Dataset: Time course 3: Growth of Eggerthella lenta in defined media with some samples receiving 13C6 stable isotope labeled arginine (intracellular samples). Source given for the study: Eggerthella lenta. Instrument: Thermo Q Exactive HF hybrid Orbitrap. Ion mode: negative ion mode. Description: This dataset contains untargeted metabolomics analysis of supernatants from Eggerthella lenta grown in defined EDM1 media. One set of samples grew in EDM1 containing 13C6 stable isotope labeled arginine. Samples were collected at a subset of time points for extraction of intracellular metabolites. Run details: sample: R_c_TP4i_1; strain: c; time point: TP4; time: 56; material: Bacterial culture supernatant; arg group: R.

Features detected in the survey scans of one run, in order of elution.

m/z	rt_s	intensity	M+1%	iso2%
248.0249	168	4.1e4	-	-
202.9982	168	3.6e4	-	-
177.0191	168	2.9e4	-	-
195.0115	168	2.0e4	-	-
60.0138	168	1.7e4	-	-
168.0129	168	1.6e4	-	-
302.8988	168	1.1e4	-	-
88.0089	169	7.6e4	-	-
90.9879	169	5.1e4	-	-
249.0212	169	4.3e4	-	-
107.0130	169	3.5e4	-	-
112.9632	169	3.4e4	-	-
150.0264	169	2.4e4	-	-
176.0229	169	2.2e4	-	-
220.0299	169	2.1e4	-	-
247.0286	169	1.6e4	-	-
174.0243	169	1.5e4	-	-
112.9808	169	1.4e4	-	-
115.8977	169	1.1e4	-	-
206.0131	169	9.8e3	-	-
203.0214	170	6.9e4	-	-
158.0122	170	4.3e4	-	-
103.0246	170	2.1e4	-	-
207.0097	170	1.8e4	-	-
150.0234	170	1.6e4	-	-
161.9357	170	1.6e4	-	-
131.0194	170	1.5e4	-	-
202.0193	170	1.5e4	-	-
195.0269	170	1.3e4	-	-
175.0206	170	1.2e4	-	-
163.9876	170	1.1e4	-	-
180.9732	170	1.1e4	-	-
246.0088	170	1.7e4	-	-
203.0158	170	1.5e4	-	-
157.0507	170	1.1e4	-	-
133.9918	171	3.6e4	-	-
159.9392	171	2.5e4	-	-
238.9125	171	2.5e4	-	-
212.1304	171	2.0e4	-	-
143.9328	171	2.0e4	-	-
178.0511	171	1.7e4	-	-
355.8211	171	1.1e4	-	-
159.0664	171	1.0e4	-	-
237.9163	171	9.9e3	-	-
102.0197	172	8.4e4	-	-
140.9862	172	5.0e4	-	-
138.9876	172	4.1e4	-	-
87.0087	172	4.0e4	-	-
196.0079	172	3.9e4	-	-
263.8525	172	3.4e4	30	-
190.9182	172	1.5e4	-	-
152.0009	172	1.5e4	-	-
157.0158	172	1.4e4	-	-
150.0021	172	1.3e4	-	-
137.9913	172	1.2e4	-	-
228.8841	172	1.0e4	-	-
61.9976	173	4.3e4	-	-
178.0183	173	4.1e4	-	-
113.0087	173	2.9e4	-	-
190.8820	173	2.2e4	-	-
190.9786	173	2.2e4	-	-
212.0205	173	2.0e4	-	-
146.9070	173	1.9e4	-	-
161.0071	173	1.7e4	-	-
299.8294	173	1.6e4	-	-
273.8820	173	1.5e4	-	-
130.0172	173	1.3e4	-	-
184.9932	173	1.1e4	-	-
365.8495	173	1.1e4	-	-
146.9708	174	1.8e4	-	-
231.9954	174	1.6e4	-	-
90.9886	175	3.9e4	-	-
112.9811	175	1.2e4	-	-
202.0018	175	9.9e3	-	-
187.0614	175	9.8e3	-	-
203.0927	177	5.3e4	-	-
106.0165	177	1.6e4	-	-
160.0108	177	1.1e4	-	-
112.9641	177	3.3e4	-	-
146.9059	177	2.0e4	-	-
100.9534	177	1.6e4	-	-
384.8455	177	1.2e4	-	-
214.0810	178	1.1e4	-	-
146.9728	179	1.6e4	-	-
156.0304	179	1.2e4	-	-
217.8779	179	1.0e4	-	-
155.8971	179	9.9e3	-	-
212.1342	180	2.0e4	-	-
115.0209	180	1.2e4	-	-
262.8563	180	1.2e4	-	-
225.0441	180	1.4e4	-	-
136.8946	180	1.1e4	-	-
136.9915	181	2.0e4	-	-
112.9900	181	1.2e4	-	-
387.8437	181	1.0e4	-	-
91.0080	183	2.0e4	-	-
234.8562	183	1.1e4	-	-
357.8267	183	1.0e4	-	-
385.8335	183	1.1e4	-	-
257.9136	183	1.1e4	-	-
